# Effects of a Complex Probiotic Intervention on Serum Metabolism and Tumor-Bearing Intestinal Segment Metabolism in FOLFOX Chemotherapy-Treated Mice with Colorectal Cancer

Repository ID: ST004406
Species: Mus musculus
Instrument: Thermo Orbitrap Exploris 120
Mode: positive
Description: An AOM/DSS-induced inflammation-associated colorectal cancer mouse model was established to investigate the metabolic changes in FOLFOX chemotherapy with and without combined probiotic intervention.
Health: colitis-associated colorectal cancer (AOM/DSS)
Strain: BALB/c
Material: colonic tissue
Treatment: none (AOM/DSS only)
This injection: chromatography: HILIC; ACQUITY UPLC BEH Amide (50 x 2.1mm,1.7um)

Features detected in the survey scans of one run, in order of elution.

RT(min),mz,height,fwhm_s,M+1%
2.10,426.321,1.4e6,4,27
2.10,335.222,1.3e6,7,22
2.10,317.211,8.2e5,7,20
2.10,542.315,7.9e5,4,27
2.10,174.038,6.0e5,4,-
2.10,190.012,5.0e5,4,-
2.10,345.177,4.4e5,7,-
2.10,331.015,4.0e5,3,-
2.10,486.380,3.9e5,3,-
2.10,346.197,3.8e5,7,-
2.10,315.041,3.1e5,4,-
2.11,293.059,1.2e6,4,-
2.11,107.049,8.0e5,19,-
2.11,146.092,6.9e5,5,-
2.11,306.146,6.8e5,4,-
2.11,534.317,6.0e5,3,-
2.11,283.090,5.9e5,3,-
2.11,315.081,5.8e5,4,-
2.11,129.066,4.7e5,19,-
2.11,299.064,4.6e5,3,-
2.11,299.109,4.3e5,3,-
2.11,261.108,4.2e5,3,-
2.11,538.351,4.1e5,3,-
2.11,367.159,3.8e5,6,-
2.11,88.021,3.6e5,7,-
2.11,261.127,3.5e5,3,-
2.11,341.243,3.4e5,3,-
2.11,162.066,3.3e5,19,-
2.11,174.112,3.3e5,13,-
2.11,134.032,3.0e5,8,-
2.11,192.123,3.0e5,11,-
2.12,381.311,3.1e6,3,23
2.12,362.207,2.9e6,4,22
2.12,498.320,1.3e6,3,-
2.12,163.050,1.2e6,27,-
2.12,298.097,1.0e6,27,18
2.12,171.149,8.4e5,40,-
2.12,168.065,7.4e5,10,-
2.12,268.104,7.3e5,5,-
2.12,148.039,5.1e5,15,-
2.12,113.046,4.0e5,9,-
2.12,216.113,3.5e5,3,-
2.12,202.064,3.2e5,3,-
2.12,130.159,3.1e5,22,-
2.13,359.327,7.9e5,3,-
2.13,198.095,5.8e5,3,-
2.13,306.060,5.3e5,3,-
2.13,447.263,4.9e5,3,-
2.13,334.274,4.7e5,2,-
2.13,150.055,4.6e5,7,-
2.13,290.086,3.9e5,3,-
2.14,272.186,1.8e6,4,13
2.14,230.139,1.3e6,12,11
2.14,275.124,1.1e6,3,-
2.14,165.066,8.4e5,27,-
2.14,297.106,6.9e5,3,-
2.14,88.076,6.4e5,5,-
2.14,346.259,5.8e5,3,-
2.14,313.080,5.4e5,3,-
2.14,194.154,4.8e5,3,-
2.14,356.243,4.0e5,3,-
2.14,162.076,3.7e5,3,-
2.14,298.176,3.4e5,15,-
2.14,74.060,3.1e5,23,-
2.14,340.138,3.1e5,3,-
2.16,345.144,1.5e6,3,19
2.16,456.332,1.1e6,5,28
2.16,291.097,8.5e5,5,-
2.16,86.096,7.6e5,9,-
2.16,341.129,5.0e5,3,-
2.16,397.306,4.8e5,5,-
2.16,131.081,4.3e5,10,-
2.16,471.220,3.8e5,3,-
2.16,357.103,3.6e5,5,-
2.16,97.040,3.5e5,16,-
2.16,360.196,3.2e5,5,-
2.16,207.080,3.1e5,3,-
2.17,237.123,2.4e6,4,15
2.17,200.128,1.2e6,12,-
2.17,460.364,9.6e5,3,35
2.17,275.160,7.1e5,3,-
2.17,302.171,6.8e5,3,-
2.17,470.288,5.1e5,3,-
2.17,291.134,4.3e5,5,-
2.17,324.153,3.0e5,3,-
2.18,360.228,1.6e6,3,18
2.18,330.227,1.1e6,3,-
2.18,329.182,7.2e5,9,-
2.18,356.266,6.3e5,5,-
2.18,120.080,5.0e5,5,-
2.18,319.165,4.6e5,4,-
2.18,412.306,4.0e5,4,-
2.18,101.107,3.8e5,16,-
2.18,491.189,3.6e5,4,-
2.19,512.174,4.0e6,5,25
2.19,509.160,3.0e6,3,22
2.19,458.348,1.4e6,3,29
2.19,525.134,7.6e5,3,26
2.19,534.155,7.4e5,4,27
2.19,377.280,6.3e5,3,-
